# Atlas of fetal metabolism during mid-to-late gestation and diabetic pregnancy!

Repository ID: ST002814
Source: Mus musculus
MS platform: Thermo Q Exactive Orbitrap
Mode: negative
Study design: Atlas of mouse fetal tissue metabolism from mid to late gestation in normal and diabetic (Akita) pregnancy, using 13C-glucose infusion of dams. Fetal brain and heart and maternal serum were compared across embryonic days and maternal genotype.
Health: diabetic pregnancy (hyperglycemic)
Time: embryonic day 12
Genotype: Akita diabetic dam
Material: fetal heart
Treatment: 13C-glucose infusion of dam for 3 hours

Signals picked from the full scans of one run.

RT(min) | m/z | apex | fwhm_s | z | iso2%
5.13 | 162.018 | 2.0e4 | 48 | - | -
5.18 | 198.964 | 1.2e5 | 22 | - | -
5.18 | 199.017 | 1.0e5 | 28 | - | -
5.18 | 199.049 | 1.0e5 | 31 | - | -
5.18 | 199.058 | 8.9e4 | 28 | - | -
5.18 | 265.009 | 8.8e4 | 41 | - | -
5.18 | 485.281 | 8.3e4 | 26 | - | -
5.18 | 537.087 | 7.1e4 | 19 | - | -
5.18 | 434.159 | 6.3e4 | 35 | - | -
5.18 | 716.205 | 6.1e4 | 16 | - | -
5.18 | 298.962 | 6.1e4 | 28 | - | -
5.18 | 78.957 | 6.1e4 | 19 | - | -
5.18 | 136.039 | 4.4e4 | 35 | - | -
5.18 | 399.295 | 4.1e4 | 19 | - | -
5.18 | 217.107 | 3.9e4 | 60 | - | -
5.18 | 199.012 | 3.8e4 | 22 | - | -
5.18 | 99.771 | 3.8e4 | 22 | - | -
5.18 | 637.079 | 3.6e4 | 16 | - | -
5.18 | 406.071 | 3.3e4 | 19 | - | -
5.18 | 547.281 | 2.2e4 | 13 | - | -
5.18 | 224.037 | 2.0e4 | 25 | - | -
5.18 | 86.023 | 1.9e4 | 144 | - | -
5.18 | 200.009 | 1.9e4 | 22 | - | -
5.18 | 154.049 | 1.7e4 | 22 | - | -
5.18 | 172.997 | 1.7e4 | 28 | - | -
5.18 | 285.270 | 1.6e4 | 88 | - | -
5.23 | 122.974 | 2.0e5 | 69 | - | -
5.23 | 80.973 | 1.4e5 | 25 | - | -
5.23 | 399.053 | 1.1e5 | 25 | - | -
5.23 | 407.067 | 1.0e5 | 22 | 1 | -
5.23 | 477.058 | 9.2e4 | 19 | - | -
5.23 | 323.020 | 6.9e4 | 22 | - | -
5.23 | 399.059 | 6.5e4 | 19 | - | -
5.23 | 225.033 | 6.5e4 | 38 | - | -
5.23 | 832.195 | 6.3e4 | 25 | 1 | -
5.23 | 182.896 | 5.7e4 | 16 | - | -
5.23 | 204.029 | 5.6e4 | 41 | - | -
5.23 | 183.028 | 5.5e4 | 28 | - | -
5.23 | 599.126 | 5.4e4 | 16 | - | -
5.23 | 437.038 | 4.8e4 | 31 | - | -
5.23 | 254.571 | 4.1e4 | 19 | - | -
5.23 | 810.213 | 3.6e4 | 19 | - | -
5.23 | 203.029 | 3.0e4 | 19 | - | -
5.23 | 854.176 | 2.7e4 | 28 | - | -
5.23 | 503.055 | 2.3e4 | 19 | - | -
5.23 | 185.027 | 2.0e4 | 69 | - | -
5.23 | 296.259 | 1.7e4 | 82 | - | -
5.23 | 261.149 | 1.5e4 | 60 | - | -
5.23 | 226.953 | 1.4e4 | 79 | - | -
5.23 | 83.012 | 1.3e4 | 35 | - | -
5.29 | 610.168 | 2.2e5 | 25 | 1 | -
5.29 | 199.044 | 1.2e5 | 38 | - | -
5.29 | 187.060 | 1.1e5 | 35 | - | -
5.29 | 643.090 | 9.5e4 | 25 | - | -
5.29 | 632.149 | 9.3e4 | 31 | 1 | -
5.29 | 821.152 | 5.7e4 | 19 | - | -
5.29 | 315.002 | 5.4e4 | 19 | - | -
5.29 | 236.992 | 5.0e4 | 35 | - | -
5.29 | 843.133 | 4.8e4 | 19 | - | -
5.29 | 297.014 | 3.6e4 | 38 | - | -
5.29 | 293.114 | 3.3e4 | 28 | - | -
5.29 | 613.090 | 2.8e4 | 15 | - | -
5.29 | 510.149 | 2.8e4 | 22 | - | -
5.29 | 317.017 | 2.5e4 | 13 | - | -
5.29 | 821.256 | 1.9e4 | 25 | - | -
5.29 | 224.998 | 1.7e4 | 69 | - | -
5.29 | 125.059 | 1.3e4 | 19 | - | -
5.34 | 199.007 | 2.0e5 | 22 | - | -
5.34 | 191.028 | 7.6e4 | 31 | - | -
5.34 | 191.048 | 7.3e4 | 22 | - | -
5.34 | 199.051 | 6.7e4 | 28 | - | -
5.34 | 413.045 | 6.6e4 | 25 | - | -
5.34 | 191.089 | 5.2e4 | 31 | - | -
5.34 | 129.034 | 3.6e4 | 15 | - | -
5.34 | 254.994 | 3.1e4 | 38 | - | -
5.34 | 191.007 | 3.1e4 | 31 | - | -
5.34 | 433.019 | 2.8e4 | 12 | - | -
5.34 | 190.983 | 2.7e4 | 28 | - | -
5.34 | 843.238 | 2.2e4 | 19 | - | -
5.34 | 109.004 | 2.2e4 | 22 | - | -
5.34 | 191.033 | 2.1e4 | 28 | - | -
5.34 | 654.132 | 2.0e4 | 19 | - | -
5.34 | 145.122 | 1.8e4 | 70 | - | -
5.34 | 166.039 | 1.7e4 | 38 | - | -
5.34 | 261.005 | 1.7e4 | 19 | - | -
5.34 | 200.002 | 1.7e4 | 73 | - | -
5.34 | 129.999 | 1.3e4 | 63 | - | -
5.34 | 159.101 | 1.1e4 | 28 | - | -
5.39 | 85.028 | 2.4e5 | 35 | - | -
5.39 | 443.045 | 9.3e4 | 35 | - | -
5.39 | 280.068 | 4.1e4 | 31 | - | -
5.39 | 261.072 | 2.1e4 | 38 | - | -
5.39 | 297.243 | 2.0e4 | 159 | - | -
5.39 | 398.053 | 1.9e4 | 12 | - | -
5.39 | 237.133 | 1.8e4 | 143 | - | -
5.39 | 180.988 | 1.7e4 | 60 | - | -
5.39 | 373.101 | 1.6e4 | 15 | - | -
5.39 | 157.060 | 1.5e4 | 37 | - | -
5.39 | 214.070 | 1.4e4 | 57 | - | -
5.44 | 576.161 | 2.3e5 | 19 | 1 | -
5.44 | 99.007 | 1.2e5 | 31 | - | -
5.44 | 388.080 | 9.5e4 | 41 | - | -
5.44 | 173.055 | 7.6e4 | 38 | - | -
5.44 | 324.051 | 5.6e4 | 19 | - | -
5.44 | 182.898 | 5.0e4 | 25 | - | -
5.44 | 303.010 | 4.4e4 | 41 | - | -
5.44 | 402.106 | 3.7e4 | 28 | - | -
5.44 | 129.002 | 3.6e4 | 25 | - | -
5.44 | 182.974 | 3.4e4 | 245 | - | -
5.44 | 798.187 | 3.1e4 | 15 | - | -
5.44 | 191.055 | 2.9e4 | 38 | - | -
5.44 | 191.030 | 2.8e4 | 28 | - | -
5.44 | 111.007 | 2.5e4 | 53 | - | -
5.44 | 191.002 | 2.3e4 | 19 | - | -
5.44 | 221.081 | 2.3e4 | 44 | - | -
5.44 | 191.037 | 2.2e4 | 28 | - | -
5.44 | 363.105 | 2.1e4 | 15 | - | -
5.44 | 787.249 | 2.0e4 | 19 | - | -
5.44 | 349.089 | 1.3e4 | 15 | - | -
5.49 | 163.060 | 2.3e5 | 31 | - | -
5.49 | 106.040 | 8.1e4 | 12 | - | -
5.49 | 261.011 | 6.1e4 | 44 | - | -
5.49 | 146.081 | 5.4e4 | 35 | - | -
5.49 | 191.026 | 4.7e4 | 38 | - | -
5.49 | 93.044 | 4.4e4 | 28 | - | -
5.49 | 621.211 | 3.4e4 | 38 | - | -
5.49 | 129.023 | 3.2e4 | 28 | - | -
5.49 | 432.106 | 3.2e4 | 38 | - | -
5.49 | 326.983 | 3.1e4 | 28 | - | -
5.49 | 393.116 | 3.0e4 | 28 | - | -
5.49 | 480.112 | 2.6e4 | 19 | - | -
5.49 | 442.123 | 2.5e4 | 37 | - | -
5.49 | 109.039 | 2.3e4 | 25 | - | -
5.49 | 267.050 | 2.1e4 | 19 | - | -
5.49 | 279.098 | 1.8e4 | 31 | - | -
5.49 | 126.002 | 1.7e4 | 22 | - | -
5.49 | 166.021 | 1.7e4 | 121 | - | -
5.54 | 443.106 | 2.4e5 | 19 | 1 | -
5.54 | 152.533 | 1.4e5 | 28 | - | -
5.54 | 152.994 | 7.9e4 | 28 | - | -
5.54 | 373.002 | 6.9e4 | 22 | - | -
5.54 | 351.070 | 6.4e4 | 19 | - | -
5.54 | 422.142 | 5.5e4 | 28 | - | -
5.54 | 155.010 | 5.2e4 | 25 | - | -
5.54 | 598.144 | 5.1e4 | 19 | - | -
5.54 | 435.088 | 4.7e4 | 22 | - | -
5.54 | 208.027 | 3.0e4 | 28 | - | -
5.54 | 420.127 | 2.9e4 | 25 | - | -
5.54 | 305.001 | 2.6e4 | 41 | - | -
5.54 | 286.991 | 2.6e4 | 41 | - | -
5.54 | 166.060 | 2.5e4 | 54 | - | -
5.54 | 329.087 | 2.5e4 | 25 | - | -
5.54 | 125.096 | 1.8e4 | 19 | - | -
5.54 | 151.039 | 1.8e4 | 76 | - | -
5.54 | 121.014 | 1.8e4 | 73 | - | -
5.54 | 410.062 | 1.7e4 | 19 | - | -
5.54 | 414.124 | 1.6e4 | 13 | - | -
5.54 | 335.094 | 1.6e4 | 25 | - | -
5.54 | 379.100 | 1.3e4 | 13 | - | -
5.54 | 242.175 | 1.2e4 | 25 | - | -
5.60 | 433.121 | 9.9e4 | 22 | - | -
5.60 | 239.566 | 8.0e4 | 25 | - | -
5.60 | 374.102 | 5.2e4 | 31 | - | -
5.60 | 191.045 | 4.3e4 | 34 | - | -
5.60 | 217.071 | 3.8e4 | 50 | - | -
5.60 | 587.204 | 3.6e4 | 22 | - | -
5.60 | 356.091 | 3.4e4 | 25 | - | -
5.60 | 166.030 | 2.9e4 | 111 | - | -
5.60 | 116.066 | 2.8e4 | 22 | - | -
5.60 | 116.074 | 2.5e4 | 19 | - | -
5.60 | 277.128 | 2.4e4 | 16 | - | -
5.60 | 264.059 | 2.0e4 | 22 | - | -
5.60 | 312.102 | 1.9e4 | 22 | - | -
5.60 | 193.071 | 1.8e4 | 31 | - | -
5.60 | 231.123 | 1.8e4 | 22 | - | -
5.60 | 148.061 | 1.6e4 | 54 | - | -
5.60 | 225.076 | 1.4e4 | 19 | - | -
5.60 | 110.034 | 1.4e4 | 37 | - | -
5.60 | 186.076 | 1.2e4 | 16 | - | -
5.60 | 121.023 | 1.1e4 | 28 | - | -
5.65 | 294.992 | 1.4e5 | 31 | - | -
5.65 | 398.099 | 9.8e4 | 22 | - | -
5.65 | 480.139 | 9.0e4 | 25 | - | -
5.65 | 425.104 | 5.9e4 | 19 | - | -
5.65 | 230.009 | 5.6e4 | 25 | - | -
5.65 | 171.076 | 4.4e4 | 41 | - | -
5.65 | 293.996 | 3.6e4 | 28 | - | -
5.65 | 116.084 | 3.6e4 | 28 | - | -
5.65 | 350.039 | 3.5e4 | 25 | - | -
5.65 | 153.029 | 3.2e4 | 25 | - | -
5.65 | 213.001 | 3.2e4 | 34 | - | -
5.65 | 609.186 | 2.2e4 | 19 | - | -
5.65 | 144.065 | 2.2e4 | 73 | - | -
5.65 | 372.970 | 2.1e4 | 22 | - | -
5.65 | 343.052 | 1.4e4 | 13 | - | -
5.65 | 301.140 | 1.3e4 | 28 | - | -
5.70 | 151.025 | 1.6e5 | 28 | - | -
5.70 | 168.077 | 1.5e5 | 22 | - | -
5.70 | 150.041 | 1.4e5 | 28 | - | -
5.70 | 784.148 | 1.1e5 | 25 | 1 | -
